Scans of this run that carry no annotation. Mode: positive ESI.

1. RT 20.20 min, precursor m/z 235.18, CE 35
86.09=100.0.

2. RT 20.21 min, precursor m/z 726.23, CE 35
708.76=100.0 690.86=5.9 516.93=28.5 499.17=7.0 355.06=26.5.

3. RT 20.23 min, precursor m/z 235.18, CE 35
86.08=100.0.

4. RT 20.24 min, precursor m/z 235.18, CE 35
86.09=100.0.

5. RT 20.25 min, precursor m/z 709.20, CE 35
691.25=71.2 690.20=32.5 667.78=8.2 663.19=15.1 616.65=7.8 611.32=9.5 581.28=7.4 547.30=9.9 535.23=7.7 532.22=9.5 520.56=8.6 516.89=38.9 511.41=6.6 499.11=55.6 471.14=8.7 355.10=100.0 337.20=20.9 325.09=13.7.

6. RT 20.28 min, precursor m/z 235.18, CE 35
86.11=100.0.

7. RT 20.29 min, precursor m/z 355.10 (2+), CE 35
163.06=100.0 145.14=3.8.

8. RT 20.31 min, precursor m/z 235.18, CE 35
86.10=100.0.

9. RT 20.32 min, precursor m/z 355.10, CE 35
163.05=100.0 145.10=3.5.

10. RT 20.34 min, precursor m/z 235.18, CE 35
86.10=100.0.

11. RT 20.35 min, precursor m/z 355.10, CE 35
163.06=100.0 145.10=3.8.

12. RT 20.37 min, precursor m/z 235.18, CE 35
86.09=100.0.

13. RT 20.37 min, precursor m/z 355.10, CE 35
163.05=100.0 145.05=4.1.

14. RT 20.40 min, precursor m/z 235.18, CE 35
86.12=100.0.

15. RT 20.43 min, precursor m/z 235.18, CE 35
86.09=100.0.

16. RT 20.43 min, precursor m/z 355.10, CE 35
163.06=100.0 145.13=4.3.

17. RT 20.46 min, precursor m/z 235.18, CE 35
86.12=100.0.

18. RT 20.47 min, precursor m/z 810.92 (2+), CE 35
1222.61=4.5 1221.55=7.7 1165.56=9.8 1164.52=18.0 1066.47=3.8 1065.48=7.4 994.47=4.0 801.59=4.0 793.97=3.6 793.24=7.2 788.12=16.1 737.47=8.2 736.58=100.0 727.72=4.2 722.62=15.3 681.10=4.5 680.03=51.2 666.08=15.9.

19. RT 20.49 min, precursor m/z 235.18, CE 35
86.12=100.0.

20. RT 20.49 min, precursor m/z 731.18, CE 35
713.16=100.0 695.19=6.6 685.17=34.1 669.17=5.7 557.13=14.0 377.15=13.7.

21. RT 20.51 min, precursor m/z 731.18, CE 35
713.16=100.0 695.15=7.1 685.17=36.8 669.17=6.7 557.14=14.5 377.16=16.4.

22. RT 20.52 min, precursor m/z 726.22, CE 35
708.84=11.5 690.85=100.0 517.02=29.6 499.11=16.1 447.06=25.4 273.06=10.0.

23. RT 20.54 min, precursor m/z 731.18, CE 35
713.13=100.0 695.14=6.8 685.19=37.4 669.17=6.6 557.11=13.7 377.13=14.3.

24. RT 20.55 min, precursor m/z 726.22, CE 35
708.87=8.1 690.83=100.0 516.97=29.4 499.12=16.0 447.14=25.4 273.06=10.2.

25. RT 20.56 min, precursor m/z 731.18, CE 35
713.15=100.0 695.20=7.8 685.16=40.4 669.19=7.0 557.15=15.4 377.20=16.2.

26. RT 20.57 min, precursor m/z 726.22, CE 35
708.79=8.8 690.86=100.0 516.97=29.5 499.19=16.1 447.09=25.2 273.04=9.9.

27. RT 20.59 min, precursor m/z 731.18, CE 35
713.15=100.0 695.20=7.3 685.18=37.1 669.21=6.9 557.11=15.0 377.11=15.6.

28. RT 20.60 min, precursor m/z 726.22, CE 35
708.83=8.7 690.84=100.0 516.97=30.0 499.09=15.9 447.08=25.4 273.09=9.5.

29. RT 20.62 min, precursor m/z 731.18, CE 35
713.18=100.0 695.17=6.1 685.17=35.9 669.31=7.1 557.14=15.3 377.13=15.0.

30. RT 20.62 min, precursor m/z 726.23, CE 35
708.79=9.1 690.83=100.0 516.98=28.7 499.10=14.5 447.08=22.9 273.02=10.5.

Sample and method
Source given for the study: Eucommia ulmoides
MS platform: LTQ-FT (Thermo Fisher Scientific)
This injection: isolate: KDRI2022_SE33_EU0001; organism: Eucommia ulmoides; tissue: leaf
Title: Eucommia ulmoides leaf metabolite analysis
